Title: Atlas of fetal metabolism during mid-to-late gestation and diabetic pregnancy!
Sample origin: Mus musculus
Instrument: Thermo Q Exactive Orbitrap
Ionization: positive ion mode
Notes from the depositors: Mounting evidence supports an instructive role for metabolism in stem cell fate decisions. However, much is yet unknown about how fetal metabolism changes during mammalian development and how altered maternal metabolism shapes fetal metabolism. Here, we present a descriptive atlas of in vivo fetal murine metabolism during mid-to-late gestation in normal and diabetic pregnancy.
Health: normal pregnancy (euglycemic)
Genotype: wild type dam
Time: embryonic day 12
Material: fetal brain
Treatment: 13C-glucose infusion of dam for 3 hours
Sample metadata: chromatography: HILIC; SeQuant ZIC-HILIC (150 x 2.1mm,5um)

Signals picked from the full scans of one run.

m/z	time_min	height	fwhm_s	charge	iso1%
401.095	5.25	1.0e5	19	-	-
252.143	5.25	5.2e4	153	-	-
445.059	5.25	4.6e4	22	-	-
371.156	5.25	4.2e4	22	-	-
187.036	5.25	3.3e4	22	-	-
199.063	5.25	2.6e4	22	-	-
443.227	5.25	2.5e4	16	-	-
186.123	5.25	2.2e4	54	-	-
134.100	5.25	2.0e4	13	-	-
122.081	5.25	2.0e4	38	-	-
174.112	5.25	2.0e4	38	-	-
512.097	5.25	2.0e4	22	-	-
426.184	5.25	1.9e4	19	-	-
232.117	5.25	1.8e4	35	-	-
173.116	5.25	1.5e4	29	-	-
730.533	5.25	1.2e4	29	-	-
304.114	5.30	1.8e5	22	1	12
194.047	5.30	1.8e5	25	-	-
245.160	5.30	5.7e4	28	-	-
239.007	5.30	4.8e4	22	-	-
342.200	5.30	4.8e4	35	-	-
162.112	5.30	4.7e4	32	-	-
301.010	5.30	4.5e4	22	-	-
279.028	5.30	3.9e4	22	-	-
192.049	5.30	3.2e4	41	-	-
616.173	5.30	2.6e4	45	-	-
734.562	5.30	2.6e4	48	-	-
325.159	5.30	2.4e4	29	-	-
782.564	5.30	2.1e4	35	-	-
180.101	5.30	1.8e4	26	-	-
201.081	5.30	1.8e4	19	-	-
232.093	5.30	1.8e4	13	-	-
197.058	5.30	1.7e4	22	-	-
384.219	5.30	1.2e4	19	-	-
348.140	5.36	5.4e4	16	-	-
455.178	5.36	3.8e4	29	-	-
266.122	5.36	3.8e4	26	-	-
278.133	5.36	3.5e4	16	-	-
244.117	5.36	2.5e4	45	-	-
437.041	5.36	2.5e4	16	-	-
190.049	5.36	2.4e4	57	-	-
258.118	5.36	2.4e4	19	-	-
238.127	5.36	2.3e4	29	-	-
401.246	5.36	1.9e4	54	-	-
521.236	5.36	1.9e4	26	-	-
317.152	5.36	1.8e4	35	-	-
230.113	5.36	1.5e4	22	-	-
141.090	5.36	1.2e4	13	-	-
224.112	5.41	8.3e4	32	-	-
359.183	5.41	7.8e4	23	-	-
197.053	5.41	5.9e4	26	-	-
158.044	5.41	5.5e4	29	-	-
216.097	5.41	4.1e4	22	-	-
274.175	5.41	2.7e4	38	-	-
238.073	5.41	2.6e4	16	-	-
396.106	5.41	2.4e4	13	-	-
191.110	5.41	2.4e4	48	-	-
246.133	5.41	2.3e4	48	-	-
428.153	5.41	2.3e4	26	-	-
192.086	5.41	2.1e4	26	-	-
186.075	5.41	1.9e4	32	-	-
278.122	5.41	1.8e4	19	-	-
282.082	5.41	1.5e4	16	-	-
224.127	5.41	1.5e4	19	-	-
151.086	5.41	1.2e4	29	-	-
171.087	5.41	1.2e4	13	-	-
217.067	5.46	1.9e5	29	1	12
222.096	5.46	1.6e5	35	1	8
212.105	5.46	1.4e5	45	-	-
212.064	5.46	1.3e5	19	-	-
212.111	5.46	1.0e5	32	-	-
204.086	5.46	9.4e4	38	-	-
292.149	5.46	7.2e4	19	-	-
312.164	5.46	6.1e4	16	-	-
330.130	5.46	4.5e4	16	-	-
212.108	5.46	4.2e4	48	-	-
212.121	5.46	3.5e4	29	-	-
218.113	5.46	3.1e4	29	-	-
164.073	5.46	3.0e4	16	-	-
266.073	5.46	3.0e4	29	-	-
212.117	5.46	2.8e4	22	-	-
171.137	5.46	2.7e4	57	-	-
182.102	5.46	2.5e4	29	-	-
457.188	5.46	2.1e4	19	-	-
152.037	5.46	2.0e4	13	-	-
198.123	5.46	1.8e4	35	-	-
215.102	5.46	1.8e4	39	-	-
148.116	5.46	1.8e4	16	-	-
127.050	5.46	1.6e4	19	-	-
214.118	5.46	1.6e4	26	-	-
212.341	5.46	1.6e4	29	-	-
430.252	5.46	1.5e4	16	-	-
301.149	5.46	1.3e4	19	-	-
112.076	5.46	1.1e4	19	-	-
118.073	5.52	2.1e5	19	-	-
118.083	5.52	1.8e5	19	-	-
212.084	5.52	1.5e5	58	-	-
356.216	5.52	1.5e5	23	1	18
212.086	5.52	1.3e5	45	-	-
400.113	5.52	1.1e5	23	-	-
166.107	5.52	5.2e4	42	-	-
155.010	5.52	4.8e4	23	-	-
339.175	5.52	4.4e4	19	-	-
212.135	5.52	3.6e4	38	-	-
500.294	5.52	3.1e4	16	-	-
380.189	5.52	2.6e4	61	-	-
130.080	5.52	2.4e4	13	-	-
304.149	5.52	2.2e4	19	-	-
277.084	5.52	2.1e4	19	-	-
172.036	5.52	2.0e4	19	-	-
177.086	5.52	1.9e4	23	-	-
247.128	5.52	1.5e4	23	-	-
422.181	5.52	1.5e4	29	-	-
110.071	5.52	1.5e4	35	-	-
416.087	5.52	1.5e4	16	-	-
589.217	5.52	1.4e4	19	-	-
104.067	5.52	1.3e4	16	-	-
435.206	5.52	1.1e4	19	-	-
735.567	5.52	1.1e4	19	-	-
212.126	5.57	1.9e5	23	1	7
244.078	5.57	5.9e4	35	-	-
212.052	5.57	5.6e4	42	-	-
118.121	5.57	5.3e4	16	-	-
130.103	5.57	4.4e4	10	-	-
196.096	5.57	4.3e4	29	-	-
245.076	5.57	3.0e4	26	-	-
272.088	5.57	3.0e4	16	-	-
174.997	5.57	2.9e4	29	-	-
170.116	5.57	2.6e4	29	-	-
187.057	5.57	2.6e4	26	-	-
212.138	5.57	2.5e4	42	-	-
196.063	5.57	2.4e4	16	-	-
283.031	5.57	2.2e4	26	-	-
188.091	5.57	1.9e4	32	-	-
154.049	5.57	1.2e4	16	-	-
152.056	5.62	2.3e5	22	1	9
212.061	5.62	1.6e5	48	-	-
194.101	5.62	1.4e5	29	-	-
352.170	5.62	6.5e4	16	-	-
235.091	5.62	5.8e4	22	-	-
84.081	5.62	5.6e4	26	-	-
162.049	5.62	4.6e4	23	-	-
212.077	5.62	4.5e4	19	-	-
174.038	5.62	4.0e4	23	-	-
384.177	5.62	3.2e4	23	-	-
300.190	5.62	3.2e4	13	-	-
448.084	5.62	3.0e4	42	-	-
368.216	5.62	2.9e4	19	-	-
235.116	5.62	2.5e4	67	-	-
104.059	5.62	2.1e4	35	-	-
103.050	5.62	2.0e4	19	-	-
373.136	5.62	1.5e4	19	-	-
364.169	5.62	1.2e4	13	-	-
227.211	5.62	1.1e4	26	-	-
257.073	5.68	1.4e5	26	-	-
192.159	5.68	7.8e4	16	-	-
244.128	5.68	6.7e4	26	-	-
220.117	5.68	5.1e4	13	-	-
273.047	5.68	5.0e4	26	-	-
130.070	5.68	4.6e4	16	-	-
171.089	5.68	4.1e4	26	-	-
478.144	5.68	3.9e4	26	-	-
203.102	5.68	3.5e4	51	-	-
130.101	5.68	3.5e4	19	-	-
201.159	5.68	3.1e4	13	-	-
123.055	5.68	2.6e4	45	-	-
196.080	5.68	2.5e4	54	-	-
252.118	5.68	2.0e4	16	-	-
145.097	5.68	1.8e4	35	-	-
222.108	5.68	1.7e4	16	-	-
166.072	5.73	1.0e5	22	-	-
381.178	5.73	6.2e4	29	-	-
216.122	5.73	5.7e4	32	-	-
786.160	5.73	5.4e4	26	-	-
185.164	5.73	4.7e4	29	-	-
192.122	5.73	2.9e4	19	-	-
350.153	5.78	5.0e4	16	-	-
245.148	5.78	4.8e4	29	-	-
337.158	5.78	3.4e4	22	-	-
154.989	5.84	6.4e4	22	-	-
267.118	5.84	5.9e4	19	-	-
212.178	5.84	5.3e4	16	-	-
212.072	5.84	4.8e4	16	-	-
371.120	5.84	3.8e4	16	-	-
468.159	5.84	3.2e4	19	-	-
252.047	5.84	2.6e4	35	-	-
434.332	5.84	2.2e4	54	-	-
422.156	5.84	2.0e4	13	-	-
171.099	5.84	1.9e4	22	-	-
115.050	5.89	2.2e5	25	-	-
248.123	5.89	2.2e5	22	1	11
354.200	5.89	1.5e5	34	-	-
160.034	5.89	1.2e5	28	-	-
155.042	5.89	5.3e4	22	-	-
212.013	5.89	5.3e4	39	-	-
211.104	5.89	4.8e4	19	-	-
90.055	5.89	4.3e4	38	-	-
731.234	5.89	2.8e4	19	-	-
151.096	5.89	2.2e4	51	-	-
74.060	5.89	2.2e4	54	-	-
228.231	5.89	2.1e4	54	-	-
272.078	5.94	2.2e5	22	-	-
253.115	5.94	1.2e5	19	-	-
309.146	5.94	1.1e5	31	-	-
154.026	5.94	1.1e5	25	-	-
387.141	5.94	9.8e4	19	-	-
279.099	5.94	8.6e4	25	-	-
176.091	5.94	6.0e4	31	-	-
147.043	5.94	5.8e4	19	-	-
245.123	5.94	5.1e4	19	-	-
212.010	5.94	4.7e4	16	-	-
343.232	5.94	3.9e4	16	-	-
368.165	5.94	3.9e4	16	-	-
409.122	5.94	3.6e4	19	-	-
217.117	5.94	3.1e4	19	-	-
74.097	5.94	3.1e4	32	-	-
350.100	6.00	1.6e5	22	-	-
226.044	6.00	7.6e4	25	-	-
254.122	6.00	7.1e4	25	-	-
498.278	6.00	6.8e4	31	-	-
157.097	6.00	6.3e4	50	-	-
212.175	6.00	5.0e4	35	-	-
365.205	6.00	3.2e4	70	-	-
360.120	6.00	3.2e4	25	-	-
224.127	6.00	1.7e4	22	-	-
116.054	6.05	2.3e5	22	-	-
116.170	6.05	1.5e5	25	-	-
286.174	6.05	1.1e5	34	-	-
372.081	6.05	6.6e4	22	-	-
371.110	6.05	6.5e4	22	-	-
225.086	6.05	5.4e4	19	-	-
355.203	6.05	3.2e4	22	-	-
329.003	6.05	2.9e4	121	-	-
297.143	6.05	2.8e4	25	-	-
161.091	6.10	2.3e5	25	-	-
188.034	6.10	1.9e5	18	-	-
117.076	6.10	1.8e5	12	-	-
549.219	6.10	8.1e4	31	1	46
229.154	6.10	5.9e4	38	-	-
393.167	6.10	3.9e4	38	-	-
160.152	6.15	1.8e5	28	-	-
219.133	6.15	6.3e4	41	-	-
103.039	6.15	2.3e4	25	-	-
97.991	6.15	2.2e4	89	-	-
88.076	6.20	9.4e4	251	-	-
116.096	6.20	8.3e4	28	-	-
116.043	6.20	5.4e4	18	-	-
304.247	6.20	4.3e4	57	-	-
91.286	6.20	3.5e4	41	-	-
364.115	6.25	2.2e5	22	-	-
160.124	6.25	2.1e5	22	-	-
203.138	6.25	2.0e5	18	-	-
213.063	6.25	1.4e5	22	-	-
160.120	6.25	1.1e5	25	-	-
247.128	6.25	1.1e5	22	-	-
386.097	6.25	6.1e4	22	-	-
299.304	6.25	5.7e4	44	-	-
167.153	6.30	7.5e4	25	-	-
407.109	6.30	4.9e4	25	-	-
122.096	6.30	4.1e4	25	-	-
160.104	6.36	1.5e5	16	-	-
160.119	6.36	1.0e5	19	-	-
160.159	6.36	9.6e4	22	-	-
212.062	6.36	9.1e4	25	-	-
230.041	6.36	7.4e4	23	-	-
176.104	6.36	6.3e4	16	-	-
181.007	6.36	6.2e4	28	-	-
159.971	6.36	6.0e4	19	-	-
276.143	6.36	5.3e4	19	-	-
112.075	6.36	5.2e4	23	-	-
102.091	6.36	4.9e4	57	-	-
386.194	6.36	4.5e4	13	-	-
154.044	6.36	4.0e4	280	-	-
452.320	6.36	2.6e4	22	-	-
199.036	6.41	1.5e5	23	-	-
596.213	6.41	1.3e5	22	-	-
144.101	6.41	1.1e5	26	-	-
160.146	6.41	9.8e4	25	-	-
213.015	6.41	5.8e4	26	-	-
178.107	6.41	5.8e4	23	-	-
224.112	6.41	4.0e4	26	-	-
275.134	6.41	3.2e4	20	-	-
269.038	6.47	1.2e5	23	-	-
212.103	6.47	9.6e4	46	-	-
262.127	6.47	7.8e4	16	-	-
423.181	6.47	5.1e4	42	-	-
204.086	6.47	4.7e4	26	-	-
391.282	6.47	4.3e4	42	-	-
408.141	6.47	3.6e4	19	-	-
199.168	6.47	3.6e4	83	-	-
104.082	6.47	3.1e4	19	-	-
203.074	6.52	1.7e5	19	-	-
204.077	6.52	1.2e5	19	-	-
259.091	6.52	1.0e5	16	-	-
183.043	6.52	7.9e4	32	-	-
342.201	6.52	6.3e4	23	-	-
236.149	6.52	5.4e4	20	-	-
341.154	6.52	5.3e4	16	-	-
307.058	6.52	5.0e4	13	-	-
228.052	6.52	3.7e4	16	-	-
276.047	6.52	3.5e4	26	-	-
235.117	6.52	3.4e4	36	-	-
237.195	6.52	2.7e4	39	-	-
238.091	6.58	2.3e5	20	-	-
180.086	6.58	2.1e5	23	1	11
212.059	6.58	2.1e5	33	-	-
203.052	6.58	2.0e5	29	-	-
717.057	6.58	1.5e5	13	-	-
256.164	6.58	1.3e5	55	-	-
198.096	6.58	1.2e5	16	-	-
709.069	6.58	1.2e5	13	-	-
192.049	6.58	1.1e5	23	-	-
213.093	6.58	1.0e5	19	-	-
344.087	6.58	9.5e4	26	-	-
289.047	6.58	9.4e4	19	-	-
168.076	6.58	9.0e4	16	-	-
719.054	6.58	7.1e4	13	-	-
210.060	6.58	6.5e4	13	-	-
212.132	6.58	6.4e4	36	-	-
225.071	6.58	5.8e4	16	-	-
330.128	6.58	5.6e4	16	-	-
248.112	6.58	5.3e4	13	-	-
212.114	6.58	4.9e4	19	-	-
230.121	6.58	4.7e4	39	-	-
228.107	6.58	4.5e4	19	-	-
292.034	6.58	4.5e4	13	-	-
244.117	6.58	4.3e4	39	-	-
158.081	6.58	3.7e4	61	-	-
190.081	6.58	3.6e4	16	-	-
136.061	6.58	3.4e4	46	-	-
154.049	6.58	3.2e4	13	-	-
142.086	6.58	3.1e4	36	-	-
172.096	6.58	3.1e4	32	-	-
380.190	6.58	3.1e4	49	-	-
218.101	6.58	2.9e4	16	-	-
168.068	6.58	2.7e4	33	-	-
351.157	6.58	2.7e4	13	-	-
188.128	6.58	2.7e4	36	-	-
196.080	6.58	2.7e4	36	-	-
272.133	6.58	2.7e4	16	-	-
135.066	6.58	2.6e4	39	-	-
150.075	6.58	2.6e4	23	-	-
80.948	6.58	2.4e4	16	-	-
241.128	6.58	2.2e4	13	-	-
329.040	6.58	2.1e4	13	-	-
188.091	6.58	2.0e4	30	-	-
191.110	6.58	2.0e4	30	-	-
401.246	6.58	1.9e4	33	-	-
141.090	6.58	1.9e4	30	-	-
174.039	6.58	1.8e4	30	-	-
223.095	6.58	1.8e4	16	-	-
282.117	6.63	1.8e5	19	-	-
183.086	6.63	1.7e5	19	1	13
254.113	6.63	7.9e4	19	-	-
308.089	6.63	7.4e4	39	-	-
288.137	6.63	6.1e4	19	-	-
200.112	6.63	5.9e4	16	-	-
100.076	6.63	4.1e4	77	-	-
350.101	6.63	4.0e4	16	-	-
401.175	6.63	3.6e4	23	-	-
360.139	6.63	3.3e4	23	-	-
284.124	6.63	3.3e4	23	-	-
189.106	6.63	3.3e4	16	-	-
156.101	6.63	2.3e4	30	-	-
286.113	6.63	2.2e4	26	-	-
217.179	6.63	2.0e4	33	-	-
285.127	6.63	1.8e4	13	-	-
310.119	6.63	1.7e4	19	-	-
255.117	6.68	1.2e5	23	1	26
253.110	6.68	1.2e5	23	-	-
204.097	6.68	1.1e5	23	-	-
384.148	6.68	1.1e5	30	-	-
574.092	6.68	1.1e5	23	1	26
244.047	6.68	9.3e4	16	-	-
283.120	6.68	6.0e4	23	-	-
332.073	6.68	5.0e4	26	-	-
195.087	6.68	4.4e4	147	-	-
277.088	6.68	3.9e4	29	-	-
292.101	6.68	3.5e4	19	-	-
247.077	6.68	2.9e4	26	-	-
220.100	6.68	2.9e4	26	-	-
212.120	6.68	2.9e4	42	-	-
152.127	6.68	2.7e4	39	-	-
261.137	6.68	2.6e4	16	-	-
288.011	6.68	2.6e4	16	-	-
190.049	6.68	2.6e4	30	-	-
487.211	6.68	2.4e4	16	-	-
596.073	6.68	2.3e4	16	-	-
274.175	6.68	1.9e4	26	-	-
118.100	6.68	1.5e4	19	-	-
178.035	6.68	1.5e4	22	-	-
173.136	6.68	1.3e4	22	-	-
212.127	6.73	1.9e5	39	1	8
164.029	6.73	1.5e5	16	-	-
120.079	6.73	1.5e5	13	-	-
274.088	6.73	1.3e5	19	-	-
219.097	6.73	9.8e4	30	-	-
120.071	6.73	9.6e4	20	-	-
304.099	6.73	6.8e4	19	1	30
314.083	6.73	5.3e4	19	-	-
